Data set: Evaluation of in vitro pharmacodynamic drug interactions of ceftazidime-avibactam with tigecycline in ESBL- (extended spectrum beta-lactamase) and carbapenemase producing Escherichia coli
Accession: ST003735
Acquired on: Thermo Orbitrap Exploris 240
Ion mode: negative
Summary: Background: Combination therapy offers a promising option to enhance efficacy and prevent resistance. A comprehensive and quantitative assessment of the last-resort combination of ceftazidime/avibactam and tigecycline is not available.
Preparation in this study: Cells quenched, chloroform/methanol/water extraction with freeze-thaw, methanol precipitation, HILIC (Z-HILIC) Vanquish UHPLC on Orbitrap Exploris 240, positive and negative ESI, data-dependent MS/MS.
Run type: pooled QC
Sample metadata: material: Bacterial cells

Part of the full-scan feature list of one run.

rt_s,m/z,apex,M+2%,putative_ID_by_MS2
44,239.0598,2.2e7,10,C8H15O6S-
44,339.3271,2.2e7,3,
44,434.2665,1.5e7,4,
44,211.1341,1.2e7,-,C12H19O3-
44,325.3114,1.1e7,4,
44,390.2404,1.1e7,5,C21H32N3O4-
44,323.2958,5.0e6,-,
44,233.1548,3.2e6,-,
44,240.0594,3.0e6,-,
45,339.2002,4.8e7,4,
45,311.2957,1.2e7,-,
45,297.2799,6.1e6,-,
45,309.1743,3.9e6,-,
45,242.1763,3.6e6,-,C13H24NO3-
46,283.2643,2.0e8,2,
46,265.1480,2.1e7,5,C12H26O4S [M-H]-
46,281.2487,8.6e7,3,
46,325.1845,8.0e7,4,C18H29O3S-
46,269.2487,1.8e7,-,
46,305.2157,1.0e7,5,
46,239.2018,8.4e6,-,
46,279.2330,5.9e6,11,
46,319.2314,3.5e6,-,C17H35O3S-
46,353.2009,2.8e6,-,
47,255.2330,3.2e8,1,
47,253.2174,8.9e7,3,
47,311.1688,6.8e7,4,C17H27O3S-
47,291.2001,2.0e7,5,
47,241.2175,1.6e7,-,
47,267.2330,7.7e6,-,
47,227.2018,2.7e7,1,
47,297.1530,2.4e7,5,
47,277.1844,2.4e7,4,C14H29O3S-
48,733.5018,6.9e6,12,PG 33:1; C39H75O10P [M-H]-
48,297.2436,4.3e6,-,
48,717.4705,3.5e6,-,PG 32:2; C38H71O10P [M-H]-
49,719.4863,3.6e7,10,PG 32:1; C38H73O10P [M-H]-
49,165.0558,3.2e7,-,
49,747.5178,2.7e7,12,PG 34:1; C40H77O10P [M-H]-
49,745.5019,1.6e7,-,PG 34:2; C40H75O10P [M-H]-
49,213.1862,1.2e7,-,C13H25O2-
49,773.5329,9.7e6,14,PG 36:2; C42H79O10P [M-H]-
49,165.0410,7.2e6,-,
49,225.1862,5.3e6,-,
49,691.4549,3.4e6,-,PG 30:1; C36H69O10P [M-H]-
49,761.5331,2.8e6,-,
49,299.2592,2.4e6,-,
49,199.1705,2.9e7,-,
49,239.1290,5.8e6,-,
49,197.1548,5.2e6,-,C12H21O2-
49,693.4709,4.5e6,9,
50,185.1548,8.3e6,-,
50,269.2123,3.0e6,-,
51,311.1865,6.5e6,-,
51,293.1760,1.8e8,1,
51,171.1392,2.2e7,-,
51,236.1055,1.3e7,-,
51,221.1548,8.9e6,-,
51,165.0560,8.5e6,-,
51,309.1707,6.9e6,-,C17H25O5-
51,587.3589,2.6e6,-,
52,157.1235,5.4e7,-,
52,509.2885,4.2e6,-,
52,742.5387,2.7e6,12,
52,688.4918,2.1e7,8,
52,714.5073,8.6e6,-,PE 34:2; C39H74NO8P [M-H]-
52,716.5235,7.0e6,13,PE 34:1; C39H76NO8P [M-H]-
52,478.2942,6.4e6,3,LPE 18:1; C23H46NO7P [M-H]-
52,452.2786,5.1e6,-,
52,686.4760,3.5e6,-,
52,265.0750,3.5e6,-,
52,660.4607,3.2e6,-,
52,253.1447,2.7e6,-,
52,481.2574,2.4e6,-,LPG 16:1; C22H43O9P [M-H]-
52,242.1763,2.4e6,-,C13H24NO3-
53,702.5074,4.6e6,10,PE 33:1; C38H74NO8P [M-H]-
53,662.4766,3.6e6,9,PE 30:0; C35H70NO8P [M-H]-
54,73.0296,4.9e6,-,
55,60.0174,2.5e6,-,
58,60.0172,3.0e6,-,
71,60.0173,2.8e6,-,
74,60.0173,2.4e6,-,
75,111.0201,4.5e6,-,
76,61.9884,7.2e6,-,
76,60.0172,2.9e6,-,
76,157.1235,1.7e7,1,C9H17O2-
76,106.0411,9.4e6,-,C5H4N3-
77,61.9884,7.9e6,-,
77,60.0173,2.5e6,-,
78,61.9884,8.5e6,-,
80,83.0251,7.9e6,-,C3H3N2O-
80,65.0146,5.8e6,-,
80,107.0364,4.5e6,-,
80,145.0521,2.7e6,-,C7H5N4-
81,111.0201,1.0e7,-,
81,106.0411,4.2e7,-,C5H4N3-
83,339.2003,5.1e6,4,
83,143.1079,4.7e6,-,
85,111.0201,1.3e7,-,
85,325.1845,1.1e7,4,C18H29O3S-
86,61.9884,1.0e7,-,
86,311.1688,1.5e7,4,C17H27O3S-
88,106.0411,1.5e7,-,C5H4N3-
88,61.9884,9.9e6,-,
88,297.1530,6.9e6,4,
89,293.1760,1.0e8,1,
89,236.1055,8.1e6,-,
89,65.0146,5.6e6,-,
89,221.1548,5.5e6,-,
89,587.3589,3.3e6,11,C34H51O8-
89,83.0251,5.4e6,-,C3H3N2O-
90,129.0922,4.1e6,-,
91,106.0411,4.8e7,-,C5H4N3-
91,291.2001,2.7e6,7,C15H31O3S-
91,83.0251,7.7e6,-,C3H3N2O-
91,65.0146,7.6e6,-,
91,277.1844,4.0e6,4,C14H29O3S-
91,145.0521,2.8e6,-,C7H5N4-
91,309.1706,2.5e6,-,C17H25O5-
92,311.1865,2.7e6,-,
93,249.1134,2.9e6,-,C14H17O4-
93,111.0201,9.6e6,-,
94,115.0766,5.8e6,-,
95,106.0412,5.8e7,-,C5H4N3-
95,107.0364,4.8e6,-,
95,145.0521,3.7e6,-,C7H5N4-
95,236.0964,2.4e6,7,C9H18NO4S-
96,719.4864,5.1e7,8,PG 32:1; C38H73O10P [M-H]-
96,747.5177,5.0e7,11,PG 34:1; C40H77O10P [M-H]-
96,745.5020,2.4e7,-,PG 34:2; C40H75O10P [M-H]-
96,773.5330,1.8e7,10,PG 36:2; C42H79O10P [M-H]-
96,733.5019,1.2e7,10,PG 33:1; C39H75O10P [M-H]-
96,253.1447,6.0e6,-,
96,693.4709,5.7e6,-,
96,761.5332,4.8e6,13,PG 35:1; C41H79O10P [M-H]-
96,717.4707,4.1e6,-,PG 32:2; C38H71O10P [M-H]-
96,691.4551,3.4e6,-,PG 30:1; C36H69O10P [M-H]-
96,759.5174,2.6e6,-,PG 35:2; C41H77O10P [M-H]-
96,114.9364,1.0e7,-,
96,165.0228,7.0e6,-,C5H9O4S-
96,116.9346,4.5e6,-,
96,123.9022,3.8e6,-,
96,147.9467,3.6e6,-,
96,209.1548,2.4e6,-,
97,688.4918,2.8e7,11,
97,265.0750,2.3e7,4,
97,242.1763,1.3e7,-,C13H24NO3-
97,716.5234,1.2e7,13,PE 34:1; C39H76NO8P [M-H]-
97,714.5074,9.7e6,-,PE 34:2; C39H74NO8P [M-H]-
97,171.1028,8.4e6,-,C9H15O3-
97,702.5074,8.2e6,8,PE 33:1; C38H74NO8P [M-H]-
97,662.4764,7.5e6,7,PE 30:0; C35H70NO8P [M-H]-
97,194.9739,5.7e6,-,
97,129.0558,5.5e6,-,
97,125.0358,4.9e6,-,
97,742.5387,3.9e6,-,
97,173.1184,3.8e6,-,
97,686.4759,3.5e6,-,
97,236.8793,3.5e6,-,
97,660.4606,3.2e6,-,
97,177.0923,3.1e6,-,
97,238.8775,2.8e6,-,
97,214.8330,2.7e6,-,
97,203.8690,2.6e6,-,
97,212.8348,2.4e6,-,
97,196.9721,2.3e6,-,
98,165.0558,1.9e7,-,
98,312.7312,1.2e7,-,
98,314.7290,9.0e6,-,
98,478.2942,7.8e6,-,LPE 18:1; C23H46NO7P [M-H]-
98,450.2631,7.1e6,3,LPE 16:1; C21H42NO7P [M-H]-
98,310.7334,6.3e6,-,
98,221.8006,6.1e6,-,
98,452.2787,5.6e6,2,
98,403.6622,3.4e6,-,
98,464.2785,3.2e6,-,LPE 17:1; C22H44NO7P [M-H]-
98,401.6643,3.2e6,-,
98,316.7266,2.9e6,-,
98,73.0295,8.3e6,-,
98,223.7984,7.6e6,-,
98,225.7960,3.7e6,-,
99,111.0201,7.3e6,-,
99,249.1358,2.7e6,-,
102,111.0201,4.4e7,-,
102,129.0558,6.0e6,-,
102,61.9884,4.1e6,-,
102,60.0172,3.1e6,-,
103,132.8680,2.3e6,-,
104,61.9884,4.1e6,-,
104,73.0295,9.3e6,-,
109,129.0558,3.0e6,-,
110,60.0174,2.8e6,-,
111,60.0172,2.9e6,-,
112,171.0123,6.5e6,4,
113,60.0173,2.6e6,-,
116,61.9884,2.8e6,-,
118,60.0173,2.7e6,-,
120,60.0173,2.8e6,-,
124,61.9884,3.1e6,-,
125,61.9884,3.0e6,-,
